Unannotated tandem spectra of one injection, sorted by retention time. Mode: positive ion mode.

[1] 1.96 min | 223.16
84.0811 4, 85.0651 2, 109.0762 4, 110.0602 2, 150.1024 15, 151.1061 2, 176.1180 100, 177.1215 20, 180.1128 11, 181.1161 3, 190.1335 4, 191.1414 38, 192.1448 10, 223.1630 6

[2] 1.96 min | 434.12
283.0596 91, 284.0634 38, 295.0600 10, 309.0752 11, 313.0701 100, 314.0735 41, 323.0908 23, 324.0941 12, 337.0703 31, 338.0738 16, 349.0702 10, 379.0814 13, 397.0911 19, 398.0950 12

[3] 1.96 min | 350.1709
84.0811 53, 126.1025 18, 137.0598 11, 178.0974 14, 183.0650 15, 210.0871 67, 246.1597 80, 258.1233 56, 276.1703 37, 290.1494 70, 306.1807 100, 307.1834 14, 332.1602 30, 350.1701 80

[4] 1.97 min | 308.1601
84.0812 34, 110.0965 8, 111.0806 17, 126.1026 87, 138.0913 11, 152.0817 18, 154.0608 13, 178.0972 18, 180.1129 100, 206.0920 9, 221.1158 10, 224.1030 14, 264.1703 42, 308.1595 38

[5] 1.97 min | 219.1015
126.1025 8, 129.0697 12, 131.0854 26, 141.0698 17, 157.0645 18, 159.0802 29, 169.0644 13, 174.0673 47, 175.0746 13, 186.0673 12, 189.0908 100, 190.0942 11, 201.0908 39, 219.1006 37

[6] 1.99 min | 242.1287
67.0547 4, 84.0811 1, 126.1025 2, 148.0868 3, 175.0865 1, 176.0815 5, 197.1072 1, 199.0861 1, 214.1341 1, 225.1021 10, 226.1060 1, 227.1048 1, 242.1285 100

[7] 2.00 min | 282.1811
83.0859 8, 84.0812 40, 103.0393 3, 109.0762 8, 111.0806 4, 126.1026 48, 129.0910 20, 163.1230 3, 180.0767 6, 180.1493 70, 181.1530 5, 208.1443 13, 264.1704 19, 282.1809 100

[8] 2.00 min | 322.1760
58.0658 7, 84.0812 16, 126.1026 91, 127.1068 3, 137.0591 3, 152.0817 21, 249.1053 3, 260.1754 52, 261.1793 5, 276.1707 16, 277.1734 5, 304.1654 42, 305.1688 5, 322.1759 100

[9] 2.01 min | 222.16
67.0546 2, 84.0811 8, 109.0762 6, 110.0603 3, 126.1028 2, 150.1024 14, 176.1180 100, 177.1217 8, 180.1128 10, 190.1333 3, 191.1414 42, 192.1448 4, 194.1650 3, 222.1597 38

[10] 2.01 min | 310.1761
84.0811 15, 126.1025 11, 180.1130 11, 190.0964 4, 192.0413 8, 206.1285 9, 218.1649 3, 246.1598 43, 247.1630 5, 264.1703 6, 274.1545 25, 292.1652 100, 293.1685 13, 310.1756 15

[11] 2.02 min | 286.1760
99.0806 37, 126.1026 4, 156.0764 4, 170.0920 9, 180.1128 60, 181.1164 4, 196.1079 7, 212.1033 3, 222.1233 100, 223.1268 8, 236.1389 14, 254.1495 35, 255.1528 4, 268.1650 5

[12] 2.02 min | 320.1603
84.0811 10, 126.1025 12, 142.0974 3, 192.1132 3, 204.1130 2, 206.1288 7, 220.1083 3, 248.1026 92, 249.1058 7, 258.1597 7, 274.1548 2, 276.1702 73, 277.1733 9, 320.1602 100

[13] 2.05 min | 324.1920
84.0812 19, 126.1026 30, 142.0969 3, 152.0820 4, 206.1285 16, 208.1074 4, 222.1233 3, 222.1591 3, 264.1703 26, 265.1737 3, 274.1547 3, 292.1646 8, 306.1810 12, 324.1914 100

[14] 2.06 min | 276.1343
84.0812 9, 85.0651 3, 109.0762 3, 126.1026 6, 204.0654 3, 204.1130 2, 206.1276 2, 213.1021 11, 230.1287 100, 231.1320 10, 244.0718 2, 244.1444 2, 248.1755 5, 276.1344 65

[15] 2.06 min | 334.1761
84.0811 4, 109.0762 5, 164.0817 16, 191.0700 36, 192.0738 3, 242.1306 3, 256.1441 42, 257.1508 18, 274.1547 5, 284.1390 100, 285.1422 14, 316.1652 45, 317.1676 6, 334.1757 11

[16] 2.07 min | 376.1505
84.0812 18, 126.1027 100, 127.1064 5, 152.0818 3, 196.1446 4, 197.0082 4, 205.0496 1, 209.0444 6, 222.0762 1, 223.0599 10, 233.0447 1, 251.0544 3, 358.1396 4, 376.1497 5

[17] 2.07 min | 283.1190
67.0547 4, 84.0813 3, 85.0651 1, 109.0763 1, 126.1027 4, 205.1211 2, 217.0719 18, 218.0747 2, 248.0820 2, 256.1444 1, 264.1695 1, 266.0922 17, 267.0911 2, 283.1188 100

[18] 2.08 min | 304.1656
84.0812 13, 126.1028 4, 190.1335 3, 192.1135 4, 196.0963 4, 204.1131 11, 205.1207 7, 206.1286 21, 258.1610 3, 274.1547 8, 276.1706 8, 286.1549 26, 287.1581 4, 304.1656 100

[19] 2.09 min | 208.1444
72.0813 15, 84.0811 6, 99.0918 2, 109.0650 3, 109.0761 5, 110.0603 2, 121.0649 2, 133.1012 3, 137.0959 2, 163.1228 9, 180.1492 16, 184.9692 2, 203.9382 3, 208.1442 100

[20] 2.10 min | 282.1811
83.0859 7, 84.0812 24, 109.0762 3, 114.0915 10, 126.1026 100, 127.0867 2, 127.1063 4, 129.0909 7, 152.0816 4, 217.0717 2, 236.1751 2, 264.1702 9, 266.0921 2, 282.1810 51

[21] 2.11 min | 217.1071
55.0549 10, 83.0496 17, 85.0652 5, 87.0445 5, 89.0237 4, 89.0601 9, 101.0600 14, 111.0443 64, 127.0754 7, 129.0547 8, 155.0701 100, 156.0734 7, 173.0807 41, 217.1069 22

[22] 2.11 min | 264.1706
84.0812 5, 110.0602 2, 110.0963 1, 121.0647 2, 126.1026 14, 152.0813 1, 163.0864 4, 192.1120 1, 204.1127 2, 218.1651 3, 246.1599 100, 247.1631 13, 264.1703 21

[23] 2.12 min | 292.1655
84.0811 3, 126.1028 3, 131.0487 1, 163.0859 2, 218.1653 1, 230.1650 1, 246.1599 100, 247.1630 12, 264.1712 2, 274.1546 10, 275.1573 1, 292.1652 65

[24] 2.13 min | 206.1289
67.0548 9, 84.0812 6, 109.0763 5, 110.0603 4, 119.0492 3, 126.1024 5, 147.0439 3, 149.0961 3, 161.0596 3, 161.1072 24, 178.1337 19, 189.1022 17, 192.1128 3, 206.1286 100

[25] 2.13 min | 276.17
64.0833 2, 84.0812 2, 126.1024 1, 190.1336 5, 204.1128 9, 205.1182 1, 218.1288 4, 243.1366 3, 244.1431 2, 247.1630 1, 248.1758 1, 258.1598 11, 259.1647 1, 276.1703 100

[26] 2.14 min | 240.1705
67.0548 1, 84.0811 2, 84.9601 1, 85.0652 1, 99.0807 42, 100.0840 2, 142.0974 12, 181.1209 2, 182.1286 5, 196.1443 7, 208.1442 4, 222.1598 16, 223.1653 3, 240.1703 100

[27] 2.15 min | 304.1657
84.0812 6, 126.1026 39, 127.1063 2, 151.0752 3, 152.0819 2, 179.0701 2, 192.1130 3, 210.0872 2, 220.1076 3, 248.1756 5, 276.1702 10, 277.1739 1, 286.1552 3, 304.1653 100

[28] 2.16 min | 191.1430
69.0340 15, 79.0547 6, 81.0703 11, 107.0494 9, 107.0857 27, 109.1014 11, 121.1012 16, 131.0855 7, 133.1011 100, 134.1046 8, 137.0960 17, 149.1323 20, 173.1324 22, 191.1429 27

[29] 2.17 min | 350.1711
84.0812 5, 110.0602 4, 126.1026 3, 152.0816 3, 178.0973 3, 180.0765 3, 206.1287 8, 222.1234 20, 246.1600 3, 248.1391 2, 262.1548 6, 290.1498 5, 306.1807 14, 350.1712 100

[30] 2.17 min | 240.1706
99.0807 14, 100.0840 2, 142.0974 15, 180.1493 10, 181.1209 2, 181.1529 2, 182.1286 9, 196.1443 10, 197.1478 3, 208.1443 50, 209.1477 15, 222.1599 26, 223.1640 10, 240.1705 100

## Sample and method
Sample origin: Euphorbiaceae
Instrument: Q-Exactive Plus
Preparation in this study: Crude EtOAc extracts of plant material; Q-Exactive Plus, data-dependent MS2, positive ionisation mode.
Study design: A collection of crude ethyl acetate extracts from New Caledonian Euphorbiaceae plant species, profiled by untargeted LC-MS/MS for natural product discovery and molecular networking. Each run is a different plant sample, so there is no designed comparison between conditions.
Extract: ethyl acetate
Material: plant crude extract
Setting: New Caledonia
Method: Q-Exactive Plus, ddMS2, positive mode
Dataset: New Caledonian Euphorbiaceae part1
MassIVE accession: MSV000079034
